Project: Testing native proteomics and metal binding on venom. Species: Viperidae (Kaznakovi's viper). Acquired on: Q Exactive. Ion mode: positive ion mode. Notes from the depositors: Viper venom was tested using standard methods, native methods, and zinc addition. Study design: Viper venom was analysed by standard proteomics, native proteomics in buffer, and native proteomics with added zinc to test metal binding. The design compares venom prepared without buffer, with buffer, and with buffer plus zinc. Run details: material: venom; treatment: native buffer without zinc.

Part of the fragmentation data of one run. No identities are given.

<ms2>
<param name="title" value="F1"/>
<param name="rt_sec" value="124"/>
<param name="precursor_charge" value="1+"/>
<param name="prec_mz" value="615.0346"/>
<Mz>84.9598 116.9859 124.9910 143.0017 161.0122 186.9914 205.0021 211.0280 223.0127 248.9920 267.0025 317.0184 404.9979 423.0085</Mz>
<ab>167 220 166 595 553 557 1000 147 438 948 392 178 403 368</ab>
</ms2>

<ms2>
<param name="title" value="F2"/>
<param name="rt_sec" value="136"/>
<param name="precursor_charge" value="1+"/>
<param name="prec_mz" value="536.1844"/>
<Mz>136.0618 137.0459 149.0450 159.0278 167.0556 174.0388 181.0098 229.9962 247.0192 268.1042 269.1074 299.0621 306.0808 313.0522</Mz>
<ab>1000 585 99 174 82 96 425 131 449 665 112 274 105 729</ab>
</ms2>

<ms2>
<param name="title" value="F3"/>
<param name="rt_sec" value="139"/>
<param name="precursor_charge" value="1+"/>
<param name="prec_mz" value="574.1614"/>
<Mz>159.0278 174.0387 175.0420 247.0190 291.0701 306.0810 307.0847</Mz>
<ab>200 945 51 44 133 1000 85</ab>
</ms2>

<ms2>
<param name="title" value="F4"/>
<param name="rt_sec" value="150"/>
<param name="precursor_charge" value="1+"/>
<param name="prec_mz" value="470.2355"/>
<Mz>70.0655 115.0866 140.0819 158.0925 175.1191 212.1395 247.0191 255.1454 470.2362</Mz>
<ab>140 25 47 32 33 23 1000 101 186</ab>
</ms2>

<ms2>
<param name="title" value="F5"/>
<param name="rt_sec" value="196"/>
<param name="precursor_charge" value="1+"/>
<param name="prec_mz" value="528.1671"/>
<Mz>91.8877 160.0346 192.0243 247.0190 248.1012 253.0565 271.0669 274.0214 289.0771 310.0780 371.8708 399.1255 473.0325 528.1671</Mz>
<ab>46 681 47 1000 36 47 115 36 189 48 36 268 37 270</ab>
</ms2>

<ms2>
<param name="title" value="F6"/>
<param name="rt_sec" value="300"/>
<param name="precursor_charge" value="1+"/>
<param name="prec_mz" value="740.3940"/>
<Mz>69.0052 89.9339 110.0714 185.1648 188.1846 193.8909 206.7895 247.0191 248.0222 273.7370 592.9390 621.5264 639.2032 643.1163</Mz>
<ab>81 80 109 112 85 91 81 1000 96 87 79 97 95 84</ab>
</ms2>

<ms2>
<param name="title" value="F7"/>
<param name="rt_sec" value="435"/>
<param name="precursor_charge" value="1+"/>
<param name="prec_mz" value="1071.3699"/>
<Mz>85.0286 86.0319 91.8894 97.0285 127.0390 145.0497 176.0919 247.0191 248.0225 262.9931 515.1904 595.1798 741.2648 742.2662</Mz>
<ab>276 86 101 95 143 255 158 1000 100 125 89 175 317 109</ab>
</ms2>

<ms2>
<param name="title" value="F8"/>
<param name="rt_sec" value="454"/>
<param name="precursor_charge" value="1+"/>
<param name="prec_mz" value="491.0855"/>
<Mz>233.9687 247.0190 248.0226 265.0352 265.0558 266.0387 304.0218 337.0471 363.0266 364.0301 380.0531 381.0376 419.1009 491.0845</Mz>
<ab>27 49 28 1000 46 78 27 105 898 117 116 170 28 266</ab>
</ms2>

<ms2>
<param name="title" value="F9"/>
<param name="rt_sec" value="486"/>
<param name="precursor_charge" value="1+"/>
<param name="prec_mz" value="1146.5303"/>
<Mz>247.0191 257.0871 262.9933 356.1561 473.2857 574.2394 581.3040 702.2971 735.3776 813.3657 884.4374 921.4583 1018.4758 1146.5325</Mz>
<ab>452 178 92 133 81 82 299 202 253 116 140 110 106 1000</ab>
</ms2>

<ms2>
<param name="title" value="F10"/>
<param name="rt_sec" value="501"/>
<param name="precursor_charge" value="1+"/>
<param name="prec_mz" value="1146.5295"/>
<Mz>247.0189 257.0877 262.9929 312.7120 312.7231 312.7430 312.7527 312.7625 312.7794 581.3041 735.3780 884.4399 1018.4724 1146.5325</Mz>
<ab>1000 140 300 123 175 93 91 97 127 104 106 96 96 544</ab>
</ms2>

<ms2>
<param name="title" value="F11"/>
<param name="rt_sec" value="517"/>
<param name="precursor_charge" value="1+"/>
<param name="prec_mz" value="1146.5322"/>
<Mz>91.8892 247.0190 248.0222 262.9934 329.1175 545.5809 574.2387 581.3036 752.3129 880.6747 975.6600 1049.6383 1050.1508 1146.5339</Mz>
<ab>132 1000 81 215 68 78 83 123 68 66 65 75 64 306</ab>
</ms2>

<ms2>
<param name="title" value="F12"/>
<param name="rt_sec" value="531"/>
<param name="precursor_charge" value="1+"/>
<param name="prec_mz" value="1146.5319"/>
<Mz>98.9778 129.9362 202.0563 247.0191 248.0224 257.0875 262.9930 581.3041 702.2963 735.3763 868.2597 873.1580 884.4373 1146.5349</Mz>
<ab>58 58 61 1000 79 134 161 118 62 72 62 61 84 240</ab>
</ms2>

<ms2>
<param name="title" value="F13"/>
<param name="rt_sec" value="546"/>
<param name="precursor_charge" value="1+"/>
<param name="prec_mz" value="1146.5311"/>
<Mz>247.0191 248.0226 257.0876 262.9929 361.2692 581.3030 631.9734 702.2985 787.4596 884.4377 885.4444 921.4556 1018.4716 1146.5327</Mz>
<ab>1000 141 129 207 69 104 71 94 68 114 73 131 95 731</ab>
</ms2>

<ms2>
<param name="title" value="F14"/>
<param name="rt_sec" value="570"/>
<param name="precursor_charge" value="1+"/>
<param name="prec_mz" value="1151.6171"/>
<Mz>84.0809 127.0866 155.0815 159.0919 199.1076 217.1184 227.1026 240.1344 247.0191 262.9930 279.1450 284.1240 340.1869 369.2134</Mz>
<ab>217 167 298 220 194 419 469 194 1000 203 214 410 179 161</ab>
</ms2>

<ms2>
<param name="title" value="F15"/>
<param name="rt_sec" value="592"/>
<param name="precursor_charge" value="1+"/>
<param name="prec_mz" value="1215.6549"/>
<Mz>129.1023 155.0816 159.0918 226.1552 227.1584 229.1548 247.0190 283.1765 326.2077 380.2296 412.1617 461.2872 890.4531 1215.6536</Mz>
<ab>334 171 297 1000 72 245 191 197 212 378 74 109 90 91</ab>
</ms2>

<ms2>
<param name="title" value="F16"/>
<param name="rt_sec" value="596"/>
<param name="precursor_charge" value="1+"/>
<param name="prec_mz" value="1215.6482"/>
<Mz>115.0866 129.1022 155.0815 159.0918 226.1552 229.1548 247.0191 283.1765 326.2076 380.2294 412.1617 461.2871 890.4524 1215.6537</Mz>
<ab>86 400 159 246 1000 276 112 209 174 358 80 107 99 94</ab>
</ms2>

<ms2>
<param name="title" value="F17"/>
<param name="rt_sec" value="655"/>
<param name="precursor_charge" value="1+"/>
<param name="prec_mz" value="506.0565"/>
<Mz>86.0965 232.9736 247.0189 248.0225 250.9841 284.9683 302.9790 303.9823 320.9901 368.9003 375.0000 393.0106 394.0149 416.0267</Mz>
<ab>49 387 474 47 97 693 1000 101 51 57 162 402 68 65</ab>
</ms2>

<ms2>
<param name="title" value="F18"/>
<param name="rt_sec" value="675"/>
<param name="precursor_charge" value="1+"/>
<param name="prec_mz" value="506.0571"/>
<Mz>91.8873 232.9735 247.0191 250.9842 284.9684 302.9791 303.9826 312.8019 312.8128 320.9893 325.9950 375.0001 393.0107 416.0269</Mz>
<ab>49 388 442 91 752 1000 68 54 84 51 83 187 402 75</ab>
</ms2>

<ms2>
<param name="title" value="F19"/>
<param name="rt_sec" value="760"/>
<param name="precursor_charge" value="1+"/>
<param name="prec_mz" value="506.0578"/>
<Mz>88.9782 232.9736 247.0191 250.9840 284.9685 285.9718 302.8824 302.9791 303.9826 323.0052 325.9949 375.0005 393.0110 394.0146</Mz>
<ab>65 437 375 70 777 67 62 1000 120 62 90 211 406 71</ab>
</ms2>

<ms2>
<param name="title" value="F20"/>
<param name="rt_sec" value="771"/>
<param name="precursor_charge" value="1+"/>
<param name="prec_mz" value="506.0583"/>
<Mz>232.9736 247.0192 250.9841 284.9684 285.9717 302.8821 302.9790 303.9825 323.0048 325.9950 375.0005 393.0107 394.0139 416.0266</Mz>
<ab>432 405 61 733 69 39 1000 90 43 100 149 338 67 74</ab>
</ms2>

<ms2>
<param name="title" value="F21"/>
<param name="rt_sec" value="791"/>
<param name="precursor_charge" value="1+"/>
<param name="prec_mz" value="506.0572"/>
<Mz>232.9735 247.0191 248.0226 250.9841 284.9685 285.9719 302.9790 303.9825 320.9895 325.9954 368.8999 375.0003 393.0106 416.0267</Mz>
<ab>398 442 40 84 662 41 1000 83 50 97 45 189 343 66</ab>
</ms2>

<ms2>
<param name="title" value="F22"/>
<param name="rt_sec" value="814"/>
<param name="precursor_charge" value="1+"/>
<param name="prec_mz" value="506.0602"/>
<Mz>232.9734 247.0190 250.9841 284.9683 285.9719 302.9790 303.9825 320.9896 323.0053 325.9949 375.0001 393.0107 416.0270 460.8118</Mz>
<ab>396 399 73 773 89 1000 88 54 61 82 208 362 54 48</ab>
</ms2>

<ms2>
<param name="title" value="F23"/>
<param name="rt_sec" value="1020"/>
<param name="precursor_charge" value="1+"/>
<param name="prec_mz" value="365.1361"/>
<Mz>90.9767 140.0682 180.9786 203.0528 232.9735 233.9772 243.0993 247.0191 250.9841 260.9596 274.0000 323.0053 341.0161 365.1363</Mz>
<ab>29 16 28 38 191 23 27 39 93 14 28 50 24 1000</ab>
</ms2>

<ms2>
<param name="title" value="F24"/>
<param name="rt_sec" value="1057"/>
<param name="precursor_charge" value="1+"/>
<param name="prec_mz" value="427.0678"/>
<Mz>62.9822 87.9818 88.9782 202.0563 243.0176 247.0190 248.0224 287.0114 309.2790 311.2945 385.1790</Mz>
<ab>56 22 43 284 23 1000 113 66 91 72 26</ab>
</ms2>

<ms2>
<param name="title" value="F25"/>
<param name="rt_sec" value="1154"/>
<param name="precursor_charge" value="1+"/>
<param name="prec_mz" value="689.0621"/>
<Mz>64.9778 89.0598 133.0860 247.0190 248.0227 262.9931 312.7370 312.7483 312.7582 312.7668 312.7755 312.7918 312.8060 396.9824</Mz>
<ab>51 329 201 1000 94 53 61 84 39 48 36 52 35 38</ab>
</ms2>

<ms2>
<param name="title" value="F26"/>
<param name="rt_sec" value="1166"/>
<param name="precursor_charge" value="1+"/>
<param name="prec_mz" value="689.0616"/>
<Mz>71.0859 89.0598 91.8893 104.9924 133.0859 156.9875 177.1123 247.0191 248.0226 262.9932 312.7582 396.9826 487.0156 640.1811</Mz>
<ab>32 228 40 42 155 46 27 1000 61 62 29 40 29 27</ab>
</ms2>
